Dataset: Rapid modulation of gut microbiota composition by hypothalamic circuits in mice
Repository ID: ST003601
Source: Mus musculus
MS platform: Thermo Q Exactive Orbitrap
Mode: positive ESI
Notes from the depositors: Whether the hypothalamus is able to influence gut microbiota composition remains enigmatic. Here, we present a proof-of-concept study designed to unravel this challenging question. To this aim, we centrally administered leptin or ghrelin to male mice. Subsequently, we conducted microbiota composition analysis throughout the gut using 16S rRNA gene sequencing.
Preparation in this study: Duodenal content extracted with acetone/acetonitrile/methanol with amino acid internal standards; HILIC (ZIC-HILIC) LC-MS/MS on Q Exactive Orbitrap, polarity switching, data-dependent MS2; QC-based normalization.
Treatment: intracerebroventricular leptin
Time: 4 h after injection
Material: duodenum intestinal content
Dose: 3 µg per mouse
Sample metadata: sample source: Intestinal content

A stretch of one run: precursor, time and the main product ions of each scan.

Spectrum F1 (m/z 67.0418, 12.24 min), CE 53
67.029, 100 | 66.034, 69

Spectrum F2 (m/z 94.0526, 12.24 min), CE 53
75.035, 48 | 56.014, 54 | 52.019, 100

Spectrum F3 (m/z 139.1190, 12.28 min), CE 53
92.110, 100 | 92.047, 6 | 92.005, 7 | 87.924, 5 | 77.028, 13 | 74.087, 15

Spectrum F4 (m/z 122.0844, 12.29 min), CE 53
122.085, 19 | 105.070, 35 | 79.055, 4 | 75.076, 100

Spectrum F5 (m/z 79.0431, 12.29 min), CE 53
79.042, 6 | 74.167, 5 | 66.034, 5 | 61.213, 4 | 58.641, 4 | 55.763, 5 | 53.002, 5 | 52.019, 100

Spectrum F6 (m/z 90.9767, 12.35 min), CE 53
73.084, 100 | 71.069, 22 | 53.907, 11 | 50.919, 12 | 50.016, 15

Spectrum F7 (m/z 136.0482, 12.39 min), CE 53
119.035, 100 | 94.039, 24 | 92.025, 34 | 91.054, 27

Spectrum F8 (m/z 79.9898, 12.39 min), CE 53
73.476, 64 | 61.441, 68 | 53.003, 58 | 52.019, 100 | 51.090, 63

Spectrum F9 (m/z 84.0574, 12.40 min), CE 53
61.090, 89 | 56.050, 100

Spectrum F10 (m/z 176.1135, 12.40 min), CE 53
129.105, 100 | 111.081, 33 | 101.069, 7 | 77.019, 5

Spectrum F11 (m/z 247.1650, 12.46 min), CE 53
247.165, 100 | 194.832, 7 | 187.146, 7 | 92.003, 13 | 82.065, 13 | 74.024, 13 | 72.045, 7 | 60.081, 11 | 60.045, 6 | 58.066, 5 | 57.034, 5

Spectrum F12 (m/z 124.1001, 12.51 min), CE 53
103.967, 7 | 95.899, 6 | 77.091, 100 | 59.068, 37

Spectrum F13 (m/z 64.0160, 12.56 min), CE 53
64.018, 100 | 61.725, 26 | 58.387, 30 | 55.429, 23 | 54.095, 33 | 53.572, 21 | 51.681, 30 | 51.405, 22 | 50.454, 22

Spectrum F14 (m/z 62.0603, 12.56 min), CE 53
62.060, 100 | 59.612, 5 | 52.112, 5

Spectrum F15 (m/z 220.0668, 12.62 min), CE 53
220.067, 100 | 178.992, 18 | 177.062, 45 | 74.885, 15

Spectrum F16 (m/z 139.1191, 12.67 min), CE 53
121.040, 9 | 92.110, 100 | 92.002, 15 | 74.087, 6 | 63.940, 6 | 50.997, 4

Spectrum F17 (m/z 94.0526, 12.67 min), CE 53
81.663, 39 | 69.732, 39 | 54.250, 38 | 53.026, 47 | 52.019, 100 | 51.851, 34

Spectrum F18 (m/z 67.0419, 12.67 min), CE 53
67.042, 14 | 67.029, 100 | 66.034, 68

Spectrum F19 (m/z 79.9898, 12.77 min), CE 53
77.230, 97 | 76.404, 99 | 70.138, 100 | 62.049, 93 | 52.336, 100

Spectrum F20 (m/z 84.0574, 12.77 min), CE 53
67.181, 99 | 67.172, 100

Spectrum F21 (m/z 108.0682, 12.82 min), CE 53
95.169, 100 | 83.709, 92 | 82.373, 98 | 57.112, 88 | 54.987, 89 | 52.857, 78 | 50.276, 83

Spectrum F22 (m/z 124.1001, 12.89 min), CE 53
110.061, 7 | 92.003, 8 | 88.860, 6 | 81.053, 11 | 77.091, 100 | 59.068, 30

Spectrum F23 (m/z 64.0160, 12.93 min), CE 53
64.018, 100 | 55.439, 38 | 52.303, 35

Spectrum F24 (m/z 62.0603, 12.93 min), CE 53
62.060, 100 | 57.801, 7 | 51.665, 7 | 51.337, 6

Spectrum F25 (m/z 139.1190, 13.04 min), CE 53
121.040, 6 | 111.844, 5 | 92.110, 100 | 74.087, 13 | 64.007, 5

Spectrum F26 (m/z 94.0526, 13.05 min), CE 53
86.698, 41 | 68.689, 31 | 63.847, 32 | 55.996, 30 | 53.233, 33 | 53.026, 38 | 52.019, 100

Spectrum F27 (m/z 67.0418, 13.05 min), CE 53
52.365, 100

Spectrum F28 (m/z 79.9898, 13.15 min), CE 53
61.857, 85 | 55.489, 100 | 53.002, 98

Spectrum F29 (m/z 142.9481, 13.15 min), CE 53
136.099, 86 | 92.003, 97 | 57.075, 70 | 56.050, 100

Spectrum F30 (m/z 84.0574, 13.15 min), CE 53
80.463, 73 | 66.257, 97 | 58.103, 100 | 56.363, 64 | 56.050, 96 | 52.855, 63 | 51.097, 62

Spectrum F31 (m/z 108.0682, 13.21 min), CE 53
101.113, 26 | 92.004, 100 | 60.045, 27 | 52.947, 24

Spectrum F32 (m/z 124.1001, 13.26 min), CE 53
83.061, 8 | 77.091, 100 | 66.961, 7 | 59.068, 31 | 50.921, 6

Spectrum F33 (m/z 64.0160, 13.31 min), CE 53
64.018, 100 | 60.800, 33 | 55.489, 35

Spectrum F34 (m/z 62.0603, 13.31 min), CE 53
62.060, 100 | 50.148, 6

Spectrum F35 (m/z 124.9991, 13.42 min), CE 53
78.067, 95 | 60.057, 100

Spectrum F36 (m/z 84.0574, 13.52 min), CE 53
70.317, 79 | 69.973, 100

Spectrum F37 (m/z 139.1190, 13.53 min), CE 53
92.110, 100 | 92.001, 6 | 91.644, 7 | 89.644, 6 | 79.563, 7 | 75.541, 6 | 74.087, 8 | 70.852, 7 | 54.390, 5

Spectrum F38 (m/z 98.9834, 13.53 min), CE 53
97.453, 100 | 91.681, 79 | 90.526, 97 | 80.746, 81 | 80.157, 90 | 74.888, 81

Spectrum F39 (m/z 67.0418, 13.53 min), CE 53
65.355, 100

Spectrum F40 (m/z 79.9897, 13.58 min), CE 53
80.050, 100

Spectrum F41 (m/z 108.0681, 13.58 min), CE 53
87.113, 94 | 82.979, 81 | 63.000, 100

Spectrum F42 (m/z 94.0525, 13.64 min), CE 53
92.005, 73 | 71.981, 63 | 64.052, 66 | 52.019, 100

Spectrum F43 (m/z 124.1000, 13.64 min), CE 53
117.061, 9 | 84.975, 7 | 77.091, 100 | 63.958, 9 | 59.068, 29 | 54.941, 8

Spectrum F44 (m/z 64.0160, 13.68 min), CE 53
64.018, 100 | 53.310, 51

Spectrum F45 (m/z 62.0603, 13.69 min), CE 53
62.060, 100 | 55.726, 6

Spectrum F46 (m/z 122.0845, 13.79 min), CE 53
122.085, 11 | 105.070, 46 | 93.084, 5 | 79.054, 11 | 75.076, 100

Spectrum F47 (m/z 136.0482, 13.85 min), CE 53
119.035, 100 | 114.973, 22 | 88.505, 24 | 87.484, 22 | 55.792, 24 | 53.703, 17

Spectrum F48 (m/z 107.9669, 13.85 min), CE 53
105.267, 43 | 86.704, 44 | 76.699, 50 | 63.000, 100

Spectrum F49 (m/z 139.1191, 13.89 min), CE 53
125.161, 11 | 121.040, 16 | 92.110, 100 | 74.087, 16

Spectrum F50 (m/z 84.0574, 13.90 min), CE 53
77.522, 93 | 74.578, 99 | 53.550, 100 | 51.657, 78 | 50.480, 89

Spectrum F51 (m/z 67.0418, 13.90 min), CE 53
53.779, 100

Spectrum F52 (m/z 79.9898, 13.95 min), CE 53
67.971, 100

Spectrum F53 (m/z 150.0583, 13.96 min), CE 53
133.032, 48 | 104.053, 74 | 61.011, 100 | 56.050, 92

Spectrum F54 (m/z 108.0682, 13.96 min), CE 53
83.014, 56 | 63.894, 54 | 63.000, 100

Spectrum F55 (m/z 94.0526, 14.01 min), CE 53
91.788, 68 | 77.632, 57 | 69.765, 55 | 64.675, 58 | 62.203, 57 | 59.421, 61 | 52.019, 100

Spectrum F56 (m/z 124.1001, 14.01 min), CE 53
77.091, 100 | 59.068, 34

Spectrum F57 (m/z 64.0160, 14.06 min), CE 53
64.018, 100 | 63.773, 34 | 63.383, 38

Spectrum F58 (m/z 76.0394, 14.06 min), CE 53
76.040, 50 | 58.065, 100

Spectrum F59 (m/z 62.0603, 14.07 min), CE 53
62.060, 100 | 58.760, 8 | 55.289, 6 | 50.664, 6

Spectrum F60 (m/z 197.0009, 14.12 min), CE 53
153.401, 64 | 109.063, 68 | 107.703, 67 | 72.937, 100 | 66.697, 60 | 64.846, 53 | 60.474, 52 | 55.435, 54 | 54.594, 53 | 54.525, 54
